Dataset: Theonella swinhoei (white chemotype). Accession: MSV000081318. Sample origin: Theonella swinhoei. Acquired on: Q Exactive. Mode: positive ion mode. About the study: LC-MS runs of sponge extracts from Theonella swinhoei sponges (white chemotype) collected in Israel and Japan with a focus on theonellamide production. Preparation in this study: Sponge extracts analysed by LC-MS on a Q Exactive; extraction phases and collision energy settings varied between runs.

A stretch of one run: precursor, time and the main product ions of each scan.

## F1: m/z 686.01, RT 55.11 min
[446.384, 1000]
[447.387, 330]
[448.390, 56]

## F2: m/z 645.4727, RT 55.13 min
[175.133, 1000]
[173.132, 861]
[157.122, 456]
[535.336, 387]
[233.174, 361]
[259.241, 315]
[385.237, 298]
[135.117, 294]
[591.397, 289]
[227.200, 236]
[149.023, 225]
[357.243, 198]
[643.472, 194]
[441.293, 144]
[522.524, 137]
[174.136, 137]
[260.245, 123]
[310.282, 109]
[149.133, 109]
[159.138, 105]
[261.257, 104]
[176.136, 101]
[621.417, 100]
[265.195, 98]
[386.241, 96]
[399.251, 86]
[177.164, 86]
[413.266, 85]
[255.210, 83]
[184.073, 82]
[505.335, 79]
[563.372, 77]
[228.204, 49]
[309.278, 49]
[185.133, 48]
[362.141, 47]

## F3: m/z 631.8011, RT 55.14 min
[255.232, 1000]
[175.133, 512]
[165.091, 426]
[227.200, 284]
[157.122, 224]
[377.282, 192]
[392.307, 191]
[528.392, 187]
[233.175, 187]
[256.235, 171]
[149.023, 170]
[283.263, 167]
[527.387, 163]
[225.128, 131]
[612.450, 126]
[228.204, 116]
[151.075, 112]
[611.445, 104]
[500.325, 101]
[499.319, 100]
[221.153, 96]
[281.190, 95]
[393.310, 77]
[462.275, 68]
[166.094, 62]
[378.287, 61]
[176.137, 56]
[556.391, 54]
[444.262, 54]
[518.340, 51]
[443.258, 51]
[137.060, 49]
[529.393, 49]
[133.086, 48]
[519.343, 47]
[471.327, 46]

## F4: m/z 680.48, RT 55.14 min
[495.266, 1000]
[551.328, 641]
[496.269, 384]
[173.132, 348]
[552.332, 264]
[439.203, 198]
[607.391, 158]
[357.242, 139]
[259.242, 119]
[567.322, 108]
[363.288, 105]
[261.257, 103]
[177.164, 91]
[608.394, 80]
[255.210, 72]
[175.133, 68]
[645.490, 59]
[497.273, 58]
[205.195, 54]
[440.208, 51]
[553.335, 48]
[537.487, 44]
[174.136, 42]
[511.260, 41]
[568.325, 39]
[165.164, 39]
[358.245, 37]
[383.138, 33]
[364.292, 32]
[151.148, 32]
[361.273, 32]
[359.257, 30]

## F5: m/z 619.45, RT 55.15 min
[175.133, 1000]
[157.122, 459]
[233.174, 417]
[509.282, 312]
[383.142, 243]
[453.217, 160]
[149.023, 155]
[227.201, 145]
[327.077, 137]
[133.086, 131]
[184.074, 94]
[159.138, 92]
[176.136, 91]
[505.337, 88]
[309.227, 54]
[291.216, 53]
[478.329, 48]
[264.066, 44]
[255.232, 44]
[367.271, 42]
[203.092, 42]
[565.338, 38]
[251.184, 38]
[563.375, 36]
[389.247, 35]
[234.177, 34]
[256.235, 33]
[158.126, 33]
[447.290, 30]

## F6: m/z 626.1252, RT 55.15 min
[227.200, 1000]
[149.023, 260]
[175.133, 255]
[513.351, 118]
[157.122, 117]
[233.175, 89]
[499.336, 83]
[355.071, 60]
[514.351, 57]
[285.008, 48]
[167.034, 43]
[555.396, 41]
[283.262, 36]
[299.062, 36]
[223.063, 35]
[313.273, 33]
[184.073, 31]

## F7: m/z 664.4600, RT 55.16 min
[495.266, 1000]
[439.203, 406]
[496.269, 403]
[551.328, 218]
[440.206, 141]
[173.132, 126]
[552.332, 103]
[383.140, 99]
[497.272, 88]
[175.133, 73]
[363.289, 39]
[357.242, 36]

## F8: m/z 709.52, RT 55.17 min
[460.363, 1000]
[486.379, 858]
[236.149, 573]
[442.353, 379]
[468.368, 370]
[175.133, 317]
[461.367, 222]
[487.382, 186]
[278.284, 181]
[233.175, 142]
[184.073, 141]
[223.063, 129]
[157.122, 127]
[227.201, 121]
[162.112, 98]
[443.356, 90]
[469.371, 86]
[225.043, 86]
[359.028, 65]
[472.362, 62]
[566.523, 61]
[255.232, 57]
[474.378, 55]
[691.635, 45]
[604.564, 44]
[149.024, 40]
[307.263, 38]
[176.136, 38]
[279.288, 36]
[237.152, 35]
[291.217, 31]

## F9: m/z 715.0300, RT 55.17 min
[474.379, 1000]
[227.200, 877]
[712.607, 783]
[236.149, 670]
[475.382, 506]
[175.133, 494]
[456.368, 410]
[575.503, 214]
[457.372, 208]
[233.174, 200]
[488.394, 189]
[157.122, 178]
[460.364, 175]
[149.023, 154]
[168.078, 122]
[476.385, 108]
[237.153, 106]
[489.396, 85]
[461.365, 85]
[442.352, 72]
[225.042, 71]
[223.063, 68]
[307.264, 62]
[470.383, 58]
[184.073, 55]
[458.374, 52]
[291.217, 52]
[228.203, 50]
[443.352, 47]
[176.136, 46]
[535.288, 46]
[576.506, 45]
[159.138, 39]
[255.232, 39]
[471.385, 38]
[462.368, 38]

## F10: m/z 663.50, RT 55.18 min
[495.266, 1000]
[439.203, 368]
[496.269, 364]
[551.329, 189]
[440.207, 114]
[552.332, 92]
[173.133, 89]
[383.140, 65]
[497.272, 55]
[357.242, 31]

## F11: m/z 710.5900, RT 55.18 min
[474.379, 1000]
[710.592, 852]
[460.363, 751]
[236.149, 694]
[486.379, 502]
[456.368, 394]
[442.352, 290]
[468.368, 202]
[488.394, 195]
[461.366, 194]
[175.133, 192]
[487.382, 161]
[223.064, 138]
[278.284, 108]
[233.174, 103]
[225.043, 96]
[157.122, 92]
[359.029, 84]
[469.373, 76]
[470.382, 75]
[162.112, 69]
[443.356, 66]
[227.200, 61]
[255.231, 61]
[237.152, 48]
[184.073, 47]
[307.262, 44]
[472.359, 39]
[606.581, 34]
[299.061, 32]

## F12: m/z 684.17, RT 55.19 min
[446.384, 1000]
[447.387, 278]
[496.269, 57]
[448.390, 31]

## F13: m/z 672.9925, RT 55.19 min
[227.200, 1000]
[446.384, 610]
[447.387, 411]
[670.598, 279]
[228.204, 180]
[233.174, 124]
[448.390, 76]
[291.215, 31]

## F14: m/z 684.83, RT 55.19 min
[446.384, 1000]
[447.387, 287]
[448.390, 48]

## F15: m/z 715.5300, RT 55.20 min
[227.200, 1000]
[175.133, 541]
[713.612, 504]
[475.382, 398]
[236.149, 262]
[474.378, 252]
[233.175, 234]
[157.122, 213]
[149.023, 187]
[457.371, 178]
[168.078, 157]
[575.503, 139]
[456.368, 111]
[184.073, 106]
[228.204, 95]
[237.153, 84]
[476.386, 80]
[489.398, 77]
[461.368, 64]
[307.262, 56]
[460.362, 54]
[712.608, 54]
[471.386, 52]
[576.506, 51]
[159.138, 47]
[458.374, 46]
[225.042, 44]
[309.227, 44]
[176.136, 43]
[283.262, 41]
[223.063, 41]
[291.216, 41]
[488.392, 39]
[367.268, 39]
[535.286, 38]
[173.117, 37]

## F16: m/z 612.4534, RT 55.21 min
[227.200, 1000]
[175.133, 417]
[499.334, 308]
[285.009, 268]
[355.070, 232]
[157.122, 199]
[233.175, 189]
[239.095, 164]
[299.062, 147]
[356.069, 141]
[500.336, 141]
[286.010, 108]
[357.067, 107]
[228.204, 107]
[255.232, 92]
[443.271, 90]
[287.007, 82]
[149.024, 73]
[133.086, 73]
[300.062, 69]
[501.347, 63]
[301.060, 63]
[283.263, 56]
[240.095, 50]
[225.043, 43]
[184.073, 41]
[176.136, 40]
[358.068, 39]
[291.215, 39]
[149.045, 38]
[344.978, 38]
[419.995, 36]
[418.995, 35]
[313.273, 35]
[167.055, 34]
[159.138, 31]

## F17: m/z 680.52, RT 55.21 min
[495.266, 1000]
[551.328, 454]
[496.269, 362]
[552.331, 196]
[439.203, 192]
[607.391, 98]
[497.272, 59]
[440.206, 57]
[608.394, 49]
[553.335, 34]

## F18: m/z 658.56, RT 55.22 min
[227.200, 1000]
[309.278, 903]
[310.282, 205]
[228.204, 181]
[175.133, 147]
[233.174, 63]
[157.122, 54]

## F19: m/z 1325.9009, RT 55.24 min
[495.266, 1000]
[439.203, 514]
[496.269, 272]
[383.140, 147]
[551.328, 138]
[440.206, 127]
[552.331, 44]
[327.077, 36]
[384.144, 30]

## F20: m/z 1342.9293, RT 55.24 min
[495.266, 1000]
[496.269, 356]
[439.203, 329]
[551.328, 297]
[552.332, 129]
[440.206, 97]
[383.140, 64]
[497.272, 60]
[607.391, 52]

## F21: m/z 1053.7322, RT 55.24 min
[149.023, 1000]
[495.265, 340]
[439.203, 185]
[496.269, 139]
[150.027, 80]
[167.034, 76]
[440.206, 53]
[383.140, 51]
[551.329, 44]

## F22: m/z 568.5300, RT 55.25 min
[264.268, 1000]
[278.284, 833]
[227.200, 425]
[252.268, 265]
[265.272, 224]
[266.284, 217]
[279.287, 174]
[175.133, 118]
[282.279, 101]
[296.295, 81]
[157.122, 59]
[228.204, 54]
[253.272, 45]
[267.287, 45]
[149.023, 42]
[233.175, 35]

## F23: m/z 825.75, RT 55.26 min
[395.367, 1000]
[396.371, 321]
[173.132, 265]
[764.382, 235]
[495.265, 218]
[227.179, 214]
[413.377, 206]
[664.318, 205]
[215.180, 132]
[175.133, 130]
[551.328, 119]
[665.319, 111]
[763.380, 110]
[184.073, 104]
[663.320, 102]
[666.316, 95]
[175.148, 95]
[765.384, 91]
[245.190, 89]
[496.269, 88]
[201.164, 85]
[269.226, 77]
[719.389, 75]
[720.380, 74]
[227.201, 70]
[414.381, 70]
[213.164, 69]
[229.195, 63]
[439.203, 60]
[255.210, 56]
[301.288, 55]
[608.256, 52]
[187.148, 49]
[662.317, 48]
[648.288, 44]
[241.195, 44]

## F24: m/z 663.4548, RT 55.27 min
[439.203, 1000]
[495.266, 905]
[383.140, 403]
[496.269, 321]
[440.206, 291]
[57.071, 114]
[384.143, 110]
[327.077, 104]
[59.050, 64]
[497.273, 54]
[551.328, 32]
[441.209, 31]

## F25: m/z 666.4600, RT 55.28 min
[496.269, 1000]
[495.266, 398]
[440.206, 337]
[497.272, 240]
[439.203, 223]
[552.331, 176]
[441.210, 77]
[384.143, 76]
[383.140, 68]
[553.336, 56]
[551.329, 46]
[498.276, 40]
[327.077, 36]

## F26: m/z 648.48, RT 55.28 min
[591.396, 1000]
[441.291, 538]
[592.400, 499]
[233.175, 466]
[535.336, 269]
[646.493, 252]
[442.294, 195]
[227.201, 156]
[593.402, 145]
[495.264, 133]
[536.343, 109]
[184.073, 108]
[385.229, 105]
[291.217, 101]
[251.185, 87]
[367.267, 71]
[439.202, 69]
[309.227, 67]
[234.178, 65]
[551.328, 63]
[307.263, 33]
[362.142, 33]
[425.310, 32]
[465.330, 32]
[496.265, 31]
[231.114, 31]

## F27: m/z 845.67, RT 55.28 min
[255.232, 1000]
[309.278, 841]
[310.282, 174]
[256.235, 169]
[495.265, 135]
[685.435, 89]
[551.328, 66]
[496.268, 49]
[182.190, 45]
[439.204, 43]
[327.078, 42]
[686.439, 31]

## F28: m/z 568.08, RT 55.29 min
[264.268, 1000]
[278.284, 810]
[252.268, 269]
[266.284, 221]
[265.272, 204]
[227.200, 186]
[279.288, 153]
[282.279, 122]
[296.295, 92]
[175.133, 60]
[253.272, 54]
[267.287, 46]
[157.122, 36]

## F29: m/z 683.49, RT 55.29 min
[496.269, 1000]
[552.332, 465]
[495.266, 433]
[497.272, 244]
[440.206, 193]
[551.329, 140]
[446.384, 134]
[553.335, 128]
[439.203, 122]
[608.394, 96]
[441.209, 39]
[498.276, 36]
[609.395, 36]
[383.140, 33]
[384.144, 31]
[447.388, 30]

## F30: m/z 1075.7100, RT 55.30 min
[495.266, 1000]
[551.328, 482]
[685.435, 397]
[496.269, 384]
[552.331, 236]
[439.203, 217]
[686.438, 186]
[607.391, 117]
[497.272, 95]
[553.335, 74]
[440.206, 68]
[608.394, 67]
[413.266, 52]
[285.009, 49]
[359.028, 47]
[383.140, 44]
[355.069, 41]
[299.061, 38]
[327.077, 32]
[609.398, 32]
